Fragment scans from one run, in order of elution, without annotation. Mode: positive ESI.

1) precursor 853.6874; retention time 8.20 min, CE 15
very strong (over 50%): 54.0758,63.0959,66.9185,77.1094,129.1018,152.8581,188.1562,212.8487,760.2746,781.4003,825.4230,838.1484,845.3903,846.0347.

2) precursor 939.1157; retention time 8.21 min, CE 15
very strong (over 50%): 86.0966,190.8716,833.6003,878.4171,901.5247,930.9187. strong (20 to 50%): 149.0634,756.8938,849.4885,888.1701,897.1312,916.0392,928.9811,933.2507.

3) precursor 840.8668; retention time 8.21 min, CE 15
very strong (over 50%): 84.0808,86.0972,120.0809,129.1017,193.8453,755.9772,788.8133,790.2097,806.0831,823.8922,825.0015. strong (20 to 50%): 704.1230,809.9813,838.9288.

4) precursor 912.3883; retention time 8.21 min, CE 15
very strong (over 50%): 86.0970,120.0808,136.0749,327.0410,665.1265,755.9087,775.2792,790.6066,847.4250,866.2982,868.6478,874.2229,879.3534,910.2706.

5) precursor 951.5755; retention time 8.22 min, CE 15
very strong (over 50%): 86.0965,120.0801,129.1029,684.2275,744.3896,806.5150,860.0484,908.2872,908.9314,919.2144,921.6219,929.4628,931.2667,943.4105.

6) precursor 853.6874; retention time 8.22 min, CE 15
very strong (over 50%): 129.1030,136.0758,698.7147,754.3092,765.1190,800.6297,804.7497,819.3408,826.1756,828.1046,829.8776,833.6529,846.7192,850.3196.

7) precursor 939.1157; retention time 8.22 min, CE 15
very strong (over 50%): 833.9148,843.3196,890.8635,918.2148,921.6943,921.8870,925.6298,936.3704. strong (20 to 50%): 756.7363,821.6135,873.2059,874.8013,912.6066,934.1915.

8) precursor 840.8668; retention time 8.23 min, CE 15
very strong (over 50%): 84.0809,86.0959,120.0805,129.1017,136.0757,679.4144,736.5948,779.7439,823.0068,825.0075,833.2320,838.6110,839.1873. strong (20 to 50%): 726.3351.

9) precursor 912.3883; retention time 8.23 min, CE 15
very strong (over 50%): 84.0806,129.1006,785.0759,821.2978,840.7853,846.6264,874.7911,875.2369,880.0413,890.1788,893.5030,894.0020,909.7340,910.6329.

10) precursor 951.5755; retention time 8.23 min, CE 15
very strong (over 50%): 662.3467,813.3497,813.7086,875.4406,906.0378,915.1214,921.7489,924.3897,937.2533. strong (20 to 50%): 798.4207,814.8011,851.8206,949.3127,949.7073.

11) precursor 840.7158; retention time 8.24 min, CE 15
very strong (over 50%): 54.0635,54.9737,67.0705,74.0617,95.8731,95.9760,120.0813,774.0172,795.9569,799.9705,800.4271,817.9264,821.3663,833.1982.

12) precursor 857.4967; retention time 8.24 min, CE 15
very strong (over 50%): 84.0813,120.0798,129.1013,136.0747,782.7797,783.0244,790.8199,816.9036,851.9333,853.2819. strong (20 to 50%): 755.3148,809.9913,821.3206,850.1671.

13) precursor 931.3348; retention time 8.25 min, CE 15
very strong (over 50%): 833.6810,860.9991,884.8558,907.1901,920.9146,922.3411,927.6794. strong (20 to 50%): 120.0805,760.3022,797.9513,830.8611,848.3763,879.8793,901.8546.

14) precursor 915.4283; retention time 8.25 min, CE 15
very strong (over 50%): 812.9188,843.8973,874.1017,906.9437,913.6743. strong (20 to 50%): 136.0757,754.1533,868.7830,871.9619,889.2463,890.0765,901.0569,910.2046,911.7372.

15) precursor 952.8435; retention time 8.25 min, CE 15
very strong (over 50%): 120.0804,226.8583,877.8699,925.6888,927.1949,938.6066,940.6135,950.7982. strong (20 to 50%): 841.1223,846.6588,907.5297,934.1412,938.1795,948.6829.

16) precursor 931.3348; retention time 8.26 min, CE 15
very strong (over 50%): 129.1015,822.1213,859.0954,887.2138,888.5272,893.7622,900.4129,903.0459,918.5822,920.1585,920.1964,922.7609,928.2776,928.7947.

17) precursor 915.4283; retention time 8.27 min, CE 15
very strong (over 50%): 120.0804,129.1033,136.0756,792.6189,878.9876,904.9963,909.2094,912.6729. strong (20 to 50%): 760.0227,780.1068,785.9138,839.1875,877.6166,908.7042.

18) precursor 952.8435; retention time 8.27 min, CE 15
very strong (over 50%): 839.3728,872.4817,929.2704,944.4320,945.7099,951.0471. strong (20 to 50%): 129.1019,795.9134,860.3994,877.6572,887.3601,898.5723,940.1228,944.5359.

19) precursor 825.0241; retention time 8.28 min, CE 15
very strong (over 50%): 79.8894,128.0619,206.8939,690.2464,776.8393,781.7834,789.9932,797.6849,814.4318. strong (20 to 50%): 51.9874,54.0537,151.1858,745.1799,814.0217.

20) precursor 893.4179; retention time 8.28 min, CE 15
very strong (over 50%): 86.0972,120.0809,129.1013,743.3473,769.4583,804.1025,811.8770,825.2028,878.7126,889.3113. strong (20 to 50%): 136.0747,234.9830,818.7269,874.7354.

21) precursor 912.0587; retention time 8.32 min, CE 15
very strong (over 50%): 86.0966,120.0821,732.2766,780.5895,787.7922,810.7226,813.5340,822.0542,887.0622,896.6835,899.6817,900.2727,900.9220,904.7598.

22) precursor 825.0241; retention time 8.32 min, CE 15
very strong (over 50%): 86.0963,110.0723,120.0793,129.1021,136.0755,159.0903,716.9426,736.8595,759.3655,810.3310,819.2274. strong (20 to 50%): 723.7415,767.2581,788.7897.

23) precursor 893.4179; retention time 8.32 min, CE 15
very strong (over 50%): 84.0801,86.0967,129.1024,136.0758,706.9205,745.5815,784.6588,816.4199,823.8188,849.5717,849.8516,864.3754,881.5576,888.6908.

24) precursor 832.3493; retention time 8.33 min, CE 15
very strong (over 50%): 84.0815,86.0966,120.0797,129.1026,710.3081,761.1326,783.7706,789.0542,790.5844,810.9584,816.0165,818.3289,819.6371,828.7975.

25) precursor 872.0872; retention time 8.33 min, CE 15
very strong (over 50%): 120.0804,129.1016,136.0749,682.3557,754.9322,765.3857,787.1701,801.4819,829.0228,843.3185,844.9877,856.0178,856.4102,869.4319.

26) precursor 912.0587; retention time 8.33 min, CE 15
very strong (over 50%): 84.0806,821.1700,829.7101,843.6441,853.4354,884.8831,891.7355,893.5074,897.4067,907.0206,907.6243,912.0713. strong (20 to 50%): 888.5751,907.5097.

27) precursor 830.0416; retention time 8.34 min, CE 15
very strong (over 50%): 70.0653,84.0804,86.0969,120.0800,129.1019,159.0914,713.6343,745.7375,750.0273,756.8458,764.4524,782.1499,788.0338. strong (20 to 50%): 799.7706.

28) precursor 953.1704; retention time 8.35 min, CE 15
very strong (over 50%): 129.1020,210.0670,787.0010,826.2101,844.4315,846.8904,875.1161,920.7989,930.4990,933.3363,942.0242,945.2397,945.5678,951.2496.

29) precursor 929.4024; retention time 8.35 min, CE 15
very strong (over 50%): 120.0804,129.1011,730.4717,812.1428,854.5732,896.1824,906.0422,906.6871,919.9407,922.2252. strong (20 to 50%): 747.1497,780.7599,805.9084,908.5734.

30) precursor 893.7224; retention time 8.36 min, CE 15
very strong (over 50%): 84.0806,120.0800,129.1019,136.0753,764.8561,817.3486,819.6245,851.4397,869.0630,871.7042,875.7854,886.5212. strong (20 to 50%): 806.5396,886.3641.

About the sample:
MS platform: Waters SYNAPT G2-S
